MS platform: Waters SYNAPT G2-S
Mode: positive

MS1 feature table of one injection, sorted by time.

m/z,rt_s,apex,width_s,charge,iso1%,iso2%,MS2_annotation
104.1073,42,5.9e3,17,-,-,-,
118.0865,46,2.1e4,20,-,-,-,
144.1021,46,1.9e4,20,-,-,-,
164.9302,46,9.7e3,22,-,-,-,
162.1127,46,9.6e3,12,-,-,-,
365.1046,46,3.0e3,20,-,-,-,
158.1178,51,7.1e3,22,-,-,-,
232.1546,54,1.7e4,12,-,-,-,
217.1048,54,3.8e3,28,-,-,-,
236.9981,59,4.0e3,20,-,-,-,
432.0098,59,2.6e3,20,-,-,-,
146.0272,59,2.4e3,20,-,-,-,
136.9312,63,3.7e3,33,-,-,-,
128.9858,63,3.2e3,17,-,-,-,
130.9666,63,2.5e3,40,-,-,-,
291.9864,63,2.4e3,17,-,-,-,
307.0827,66,3.2e4,15,2,30,-,
201.9559,66,1.8e4,20,1,7,-,
130.0501,66,1.6e4,20,1,7,-,
215.0165,66,1.2e4,20,-,-,-,
355.0735,66,1.2e4,15,1,13,10,
308.0887,66,1.1e4,20,-,-,-,
484.1151,66,1.1e4,20,1,21,13,
298.5695,66,8.3e3,15,2,27,-,
275.5668,66,7.0e3,20,2,35,-,
136.0760,66,4.0e3,15,-,-,-,
538.1252,66,3.5e3,15,1,17,-,
409.0836,66,3.3e3,15,-,-,-,
290.1345,66,3.2e3,15,-,-,-,
269.5668,66,3.0e3,15,2,26,-,
242.5621,66,2.7e3,15,-,-,-,
326.0562,66,2.7e3,15,-,-,-,
119.0495,66,2.7e3,15,-,-,-,
123.0442,66,2.6e3,15,-,-,-,
231.0436,66,2.5e3,20,-,-,-,
179.0485,66,2.5e3,28,-,-,-,
361.0015,66,2.4e3,15,-,-,-,
173.9612,66,2.4e3,25,-,-,-,
330.0726,71,9.9e3,28,1,13,-,
156.9810,79,4.3e3,16,-,-,-,
152.0568,91,6.6e3,16,-,-,-,
218.1388,91,2.5e3,20,-,-,-,
191.9405,94,2.5e3,299,-,-,-,
136.0620,99,4.2e4,16,1,5,-,C5H6N5+
268.1040,99,3.0e4,16,1,10,-,
160.0760,99,1.4e4,16,1,12,-,
290.0861,99,2.5e3,16,-,-,-,
151.9225,102,2.7e3,53,-,-,-,
152.0708,107,1.1e4,16,-,-,-,
170.0605,107,7.2e3,16,1,15,-,
142.0652,107,2.4e3,28,-,-,-,
132.0810,107,2.4e3,25,-,-,-,
188.0708,111,1.1e5,16,1,11,1,C11H10NO2+
146.0603,111,4.7e4,20,1,9,-,
144.0810,111,1.7e4,20,1,12,-,
118.0654,111,1.4e4,20,1,16,-,
159.0917,111,3.7e3,28,-,-,-,
130.0503,111,3.5e3,20,-,-,-,
143.0730,111,3.5e3,20,-,-,-,
120.0811,115,2.1e5,15,-,-,-,C8H10N+
261.1306,115,2.8e4,12,-,-,-,
166.0863,115,1.7e4,15,-,-,-,
173.0789,115,3.4e3,28,-,-,-,
339.0545,119,4.7e3,17,-,-,-,
261.1440,122,1.8e4,15,-,-,-,
132.1020,122,7.6e3,15,-,-,-,
225.1097,131,5.0e3,17,-,-,-,
197.1283,131,3.3e3,17,-,-,-,
820.8658,144,7.0e5,12,2,82,-,
831.8560,144,4.8e4,12,-,-,-,
560.2279,144,4.5e4,12,3,85,-,
565.5505,144,2.6e4,12,-,-,-,
223.0941,144,3.4e3,16,-,-,-,
771.3444,148,5.6e4,17,-,-,-,
526.5457,148,1.4e4,12,-,-,-,
583.5080,148,1.1e4,12,-,-,-,
215.1255,148,8.1e3,12,-,-,-,
531.8703,148,5.8e3,12,-,-,-,
583.9098,148,5.8e3,12,-,-,-,
583.3068,148,5.4e3,25,-,-,-,
729.1316,148,3.6e3,17,-,-,-,
525.2865,164,1.2e5,13,-,-,-,
209.0786,164,1.5e4,17,-,-,-,
241.1049,204,2.4e4,16,-,-,-,
239.0889,208,4.6e3,15,-,-,-,
273.1674,213,4.8e3,16,-,-,-,
229.1412,216,2.9e3,21,-,-,-,
768.3603,232,2.6e3,25,2,84,-,
512.5762,236,2.3e4,25,3,88,-,
575.1020,244,5.1e3,16,-,-,-,
574.9012,244,4.8e3,12,-,-,-,
575.3037,244,3.3e3,16,-,-,-,
722.7175,252,6.1e3,16,3,118,-,
185.1150,252,5.2e3,16,-,-,-,
549.1817,257,2.8e3,15,-,-,-,
179.0639,260,4.8e4,12,-,-,-,
215.1279,260,5.7e3,12,-,-,-,
140.0682,264,3.5e3,20,1,12,-,
413.2649,264,3.0e3,71,1,20,-,
113.9639,277,8.2e3,315,-,-,-,
208.9436,280,3.0e3,93,-,-,-,
195.9123,300,7.2e3,291,-,-,-,
245.8944,305,2.9e3,217,-,-,-,
233.1146,313,4.9e3,23,-,-,-,
755.3662,320,1.1e4,15,-,-,-,
755.1154,320,5.9e3,15,2,134,-,
268.9102,320,5.7e3,282,-,-,-,
137.9877,325,7.8e3,279,-,-,-,
218.9281,328,2.5e3,93,1,12,-,
190.9334,336,6.5e3,299,-,-,-,
715.3645,357,6.2e3,13,-,-,-,
842.0464,370,6.0e4,16,-,-,-,
842.2470,370,5.3e4,12,-,-,-,
798.2339,370,1.6e4,30,-,-,-,
798.8346,370,7.7e3,21,-,-,-,
841.4876,378,2.1e4,21,-,-,-,
797.4081,378,1.9e4,30,-,-,-,
848.0492,378,1.6e4,12,1,25,-,
721.3728,378,1.5e4,25,-,-,-,
762.0722,378,1.5e4,16,-,-,-,
841.3223,378,9.7e3,21,-,-,-,
845.0453,378,7.8e3,18,-,-,-,
849.8380,378,5.1e3,21,-,-,-,
842.9979,378,5.1e3,18,-,-,-,
845.4542,378,3.8e3,39,-,-,-,
798.5682,383,4.3e3,21,-,-,-,
846.1525,391,4.1e4,14,1,21,-,
846.4194,391,5.7e3,39,2,153,-,
847.9812,400,4.4e4,21,-,-,-,
848.0119,400,4.2e4,13,1,19,-,
847.8546,400,3.8e4,30,-,-,-,
822.9218,400,3.5e4,13,-,-,-,
823.0100,400,3.5e4,21,-,-,-,
822.8933,400,2.4e4,13,-,-,-,
848.4657,400,2.3e4,25,-,-,-,
799.6963,400,2.1e4,21,-,-,-,
848.2902,400,2.0e4,21,-,-,-,
823.1242,400,1.9e4,13,2,50,-,
799.4081,400,1.9e4,42,-,-,-,
799.4410,400,1.6e4,30,-,-,-,
848.2254,400,1.6e4,16,3,83,-,
848.6423,400,1.6e4,25,1,45,-,
823.2734,400,1.5e4,26,-,-,-,
777.3413,400,1.5e4,30,-,-,-,
847.4025,400,1.5e4,21,3,93,-,
848.6024,400,1.5e4,39,-,-,-,
823.7387,400,1.4e4,30,-,-,-,
822.4145,400,1.3e4,21,-,-,-,
848.7366,400,1.3e4,30,2,74,-,
848.3241,400,1.2e4,21,1,38,-,
847.6785,400,1.2e4,26,-,-,-,
848.3422,400,1.1e4,26,-,-,-,
847.2273,400,1.1e4,30,2,130,-,
848.4209,400,1.0e4,51,-,-,-,
847.2584,400,9.8e3,18,-,-,-,
822.5861,400,9.0e3,39,-,-,-,
844.1862,400,8.7e3,44,-,-,-,
841.8189,400,8.6e3,35,-,-,-,
849.1574,400,8.5e3,30,2,81,-,
847.7083,400,8.2e3,30,3,220,-,
826.6228,400,8.2e3,30,-,-,-,
848.7614,400,7.9e3,34,3,77,-,
847.5974,400,6.8e3,39,-,-,-,
848.3727,400,6.6e3,26,-,-,-,
843.2228,400,6.5e3,26,-,-,-,
673.2258,404,1.1e4,18,-,-,-,
841.9976,404,7.8e3,30,-,-,-,
848.9682,404,6.5e3,34,-,-,-,
846.9637,404,5.3e3,51,-,-,-,
849.1703,404,5.2e3,35,-,-,-,
846.5563,404,4.1e3,42,-,-,-,
843.5836,404,3.8e3,42,-,-,-,
817.1385,404,3.0e3,42,-,-,-,
843.8057,408,1.9e4,12,-,-,-,
844.4195,408,1.3e4,34,-,-,-,
846.7309,408,1.2e4,30,3,87,-,
827.4233,408,1.1e4,26,-,-,-,
846.8704,408,1.0e4,51,3,136,-,
826.1401,408,1.0e4,30,-,-,-,
843.3690,408,9.5e3,34,-,-,-,
843.9551,408,9.5e3,25,-,-,-,
846.6504,408,8.9e3,12,3,90,-,
843.7394,408,8.8e3,34,-,-,-,
844.1042,408,8.7e3,25,2,109,-,
841.4358,408,7.2e3,21,-,-,-,
849.6210,408,6.9e3,47,-,-,-,
833.7176,408,6.7e3,30,-,-,-,
840.6594,408,6.6e3,26,-,-,-,
846.9058,408,6.4e3,17,-,-,-,
827.4650,408,6.2e3,17,-,-,-,
845.2439,408,6.1e3,43,-,-,-,
827.8984,408,6.0e3,30,-,-,-,
846.8343,408,6.0e3,30,2,140,-,
827.0605,408,5.9e3,17,-,-,-,
848.7778,408,5.8e3,56,2,133,-,
849.8226,413,4.7e3,56,-,-,-,
823.2307,416,4.4e3,38,-,-,-,
799.5664,421,4.4e3,55,-,-,-,
848.5101,421,3.8e3,42,-,-,-,
846.5729,421,3.2e3,21,-,-,-,
823.0197,425,4.3e3,21,-,-,-,
113.9638,425,3.9e3,42,-,-,-,
847.5004,425,2.5e3,26,-,-,-,
261.1097,430,3.1e4,12,-,-,-,
213.1460,430,3.1e3,21,-,-,-,
848.8905,437,2.4e3,29,3,161,-,
288.2893,446,3.2e5,12,1,17,-,
535.3226,451,5.9e3,46,-,-,-,
608.3706,459,4.6e3,12,-,-,-,
586.3572,475,1.0e4,37,2,63,-,
447.2704,475,6.1e3,34,-,-,-,
608.8718,475,5.1e3,29,-,-,-,
630.8854,475,3.8e3,29,-,-,-,
542.3331,480,1.4e4,22,2,56,-,
564.3441,480,1.1e4,26,2,62,-,
139.9880,480,7.9e3,153,-,-,-,
506.2999,480,5.4e3,29,-,-,-,
476.6187,480,5.1e3,26,-,-,-,
703.9320,480,4.9e3,26,-,-,-,
461.9418,480,3.9e3,26,3,113,-,
550.3200,480,2.5e3,21,-,-,-,
637.3912,483,2.3e4,24,2,54,-,
476.2932,483,1.8e4,26,-,-,-,
520.3189,483,1.6e4,26,2,57,-,
498.3069,483,1.6e4,26,-,-,-,
454.2808,483,1.5e4,12,2,50,-,
659.4055,483,1.4e4,21,2,60,-,
681.4182,483,9.1e3,17,2,68,-,
623.3716,483,6.9e3,21,-,-,-,
539.9905,483,5.8e3,29,3,79,-,
667.3944,483,2.4e3,22,-,-,-,
571.3540,488,3.7e4,12,2,59,-,
593.3642,488,2.9e4,25,2,60,-,
615.3792,488,2.2e4,21,2,63,-,
732.4526,488,1.2e4,29,2,78,-,
495.9646,488,1.2e4,24,3,78,-,
510.6404,488,9.4e3,21,3,73,-,
797.5209,488,9.1e3,12,-,-,-,
525.3164,488,7.3e3,21,3,73,-,
590.8886,488,5.6e3,21,-,-,-,
603.3626,488,5.4e3,33,3,87,-,
100.9570,488,5.1e3,139,-,-,-,
618.0372,488,4.1e3,38,3,97,-,
841.5476,488,3.7e3,26,-,-,-,
582.3729,488,3.5e3,12,-,-,-,
740.4472,488,2.4e3,12,-,-,-,
549.3380,492,4.5e4,26,-,-,-,
505.3143,492,4.4e4,12,2,49,-,
527.3279,492,4.4e4,21,2,55,-,
666.4134,492,3.6e4,12,2,69,-,
688.4269,492,2.5e4,17,2,72,-,
710.4381,492,1.5e4,17,2,70,-,
481.2894,492,1.2e4,21,3,72,-,
559.3374,492,1.2e4,26,3,87,-,
466.6142,492,1.1e4,26,-,-,-,
451.9388,492,1.0e4,12,-,-,-,
574.0115,492,9.0e3,33,3,92,-,
535.3138,492,7.7e3,17,-,-,-,
685.9488,492,7.3e3,26,-,-,-,
588.6889,492,6.8e3,21,3,86,-,
707.9606,492,4.6e3,26,-,-,-,
542.3228,496,1.2e5,12,1,29,-,LPC 20:5; C28H48NO7P [M+H]+
644.4002,496,4.4e4,21,2,69,-,
622.8890,496,3.9e4,21,2,48,-,
483.3020,496,3.8e4,12,-,-,-,
515.3109,496,1.9e4,26,3,77,-,
529.9867,496,1.8e4,21,3,67,-,
619.9092,496,1.5e4,12,-,-,-,
761.4700,496,1.4e4,60,2,88,-,
544.6623,496,1.3e4,21,3,87,-,
652.3950,496,1.0e4,38,1,31,-,
611.3937,496,8.4e3,17,-,-,-,
783.9900,496,8.4e3,17,2,57,-,
805.4980,496,6.3e3,38,-,-,-,
608.7045,496,4.5e3,25,-,-,-,
827.5141,496,4.3e3,25,-,-,-,
637.7190,496,4.2e3,38,-,-,-,
520.9731,496,2.8e3,26,-,-,-,
556.3480,501,7.5e4,14,1,26,-,
578.3610,501,7.2e4,21,2,61,-,
600.3744,501,5.9e4,17,2,60,-,
695.4336,501,5.1e4,17,2,64,-,
717.4475,501,3.4e4,21,2,72,-,
485.9612,501,2.3e4,26,3,84,-,
564.0085,501,1.9e4,33,3,141,-,
739.4593,501,1.9e4,17,-,-,-,
500.6371,501,1.8e4,21,3,78,-,
471.6206,501,1.6e4,21,-,-,-,
608.3668,501,1.5e4,33,1,25,-,
578.6847,501,1.5e4,21,3,96,-,
593.6931,501,9.8e3,33,-,-,-,
684.4413,501,9.4e3,21,-,-,-,
567.3679,501,8.5e3,17,-,-,-,
608.0340,501,7.5e3,38,-,-,-,
259.1678,501,6.8e3,16,-,-,-,
491.2872,501,6.4e3,16,-,-,-,
622.7096,501,6.3e3,26,3,112,-,
115.9643,501,4.0e3,127,-,-,-,
671.7406,501,3.4e3,35,-,-,-,
686.0820,501,3.3e3,35,-,-,-,
727.4426,501,2.4e3,21,-,-,-,
494.3226,504,3.1e5,17,-,-,-,
651.4077,504,8.4e4,12,2,66,-,
534.3354,504,7.4e4,25,-,-,-,
673.4212,504,6.3e4,21,2,69,-,
512.3226,504,6.1e4,12,-,-,-,
534.6588,504,2.8e4,21,3,84,-,
648.9299,504,2.3e4,12,-,-,-,
549.6688,504,1.9e4,25,-,-,-,
790.4951,504,1.7e4,21,2,77,-,
670.9442,504,1.7e4,12,-,-,-,
359.2391,504,1.5e4,12,-,-,-,
640.4146,504,1.4e4,25,-,-,-,
627.3828,504,1.2e4,21,3,85,-,
612.7064,504,1.2e4,37,3,87,-,
813.0090,504,9.2e3,25,-,-,-,
642.0570,504,7.0e3,37,-,-,-,
550.3353,504,6.6e3,59,-,-,-,
682.4100,504,5.6e3,17,1,52,-,
785.4846,504,4.8e3,51,-,-,-,
656.7312,504,4.8e3,37,3,111,-,
798.4850,504,3.8e3,21,-,-,-,
124.9646,504,3.6e3,122,-,-,-,
628.3905,504,3.4e3,26,-,-,-,
810.5304,504,3.1e3,34,-,-,-,
281.1839,504,2.9e3,42,-,-,-,
632.7092,504,2.4e3,38,-,-,-,
607.3820,509,9.7e4,14,2,64,-,
629.3954,509,7.1e4,22,2,68,-,
184.0736,509,5.3e4,17,-,-,-,
746.4680,509,3.4e4,22,2,80,-,
505.3082,509,3.0e4,14,3,69,-,
490.6334,509,2.4e4,22,-,-,-,
604.9042,509,2.3e4,14,-,-,-,
583.3571,509,2.2e4,14,3,80,-,
519.9832,509,2.2e4,30,3,120,-,
768.4810,509,2.1e4,22,-,-,-,
598.0316,509,1.5e4,22,3,89,-,
615.8718,509,1.1e4,17,-,-,-,
523.3431,509,8.4e3,21,-,-,-,
735.4786,509,7.7e3,26,-,-,-,
661.7394,509,6.6e3,35,-,-,-,
638.3812,509,5.8e3,17,-,-,-,
676.0840,509,5.6e3,51,3,90,-,
145.1226,509,5.0e3,72,-,-,-,
647.3969,509,4.2e3,21,-,-,-,
771.4709,509,2.9e3,55,-,-,-,
569.3415,513,2.8e5,30,-,-,-,
563.3560,513,8.9e4,12,2,60,-,
585.3691,513,8.9e4,26,1,24,-,
680.4294,513,8.1e4,12,2,73,-,
702.4421,513,6.3e4,21,2,74,-,
724.4550,513,4.7e4,17,2,81,-,
554.0059,513,2.9e4,17,3,86,-,
475.9579,513,2.3e4,26,3,92,-,
568.6814,513,2.2e4,21,3,95,-,
819.5152,513,1.7e4,12,1,47,-,
461.2820,513,1.6e4,16,-,-,-,
669.4373,513,1.4e4,12,-,-,-,
632.0539,513,1.3e4,17,3,101,-,
841.5286,513,1.1e4,22,2,75,-,
647.0630,513,8.4e3,34,-,-,-,
645.4132,513,4.9e3,30,-,-,-,
303.1966,513,2.4e3,33,-,-,-,
636.4024,518,1.1e5,12,-,-,-,
658.4161,518,9.2e4,21,2,71,-,
541.3432,518,7.5e4,12,1,16,-,
509.9803,518,3.5e4,21,-,-,-,
524.6553,518,3.2e4,25,3,73,-,
775.4891,518,3.0e4,21,-,-,-,
539.3310,518,2.5e4,16,3,83,-,
666.4054,518,2.5e4,16,1,37,-,
797.5018,518,2.3e4,25,-,-,-,
677.9513,518,2.2e4,16,2,78,-,
617.3786,518,1.4e4,16,3,92,-,
773.0105,518,1.2e4,12,-,-,-,
601.0507,518,8.4e3,21,-,-,-,
664.4252,518,7.3e3,30,-,-,-,
666.0758,518,7.2e3,26,-,-,-,
595.3699,518,5.9e3,26,-,-,-,
666.7456,518,5.1e3,30,-,-,-,
680.7490,518,4.7e3,42,3,111,-,
639.3972,518,4.3e3,44,-,-,-,
652.0632,518,4.0e3,38,-,-,-,
259.1705,518,3.2e3,21,-,-,-,
662.4087,518,3.2e3,47,-,-,-,
829.5103,518,3.0e3,34,-,-,-,
141.9835,518,3.0e3,122,-,-,-,
650.4075,518,2.6e3,39,-,-,-,
310.2043,518,2.6e3,16,-,-,-,
614.3898,522,1.1e5,12,2,68,-,
731.4627,522,5.6e4,21,2,78,-,
753.4757,522,4.6e4,18,2,78,-,
573.3531,522,3.1e4,18,3,78,-,
558.6779,522,2.9e4,12,3,88,-,
611.9123,522,2.7e4,12,-,-,-,
588.0283,522,2.3e4,30,3,98,-,
826.5245,522,1.8e4,12,2,80,-,
636.7260,522,1.3e4,18,3,98,-,
602.7002,522,1.1e4,39,3,159,-,
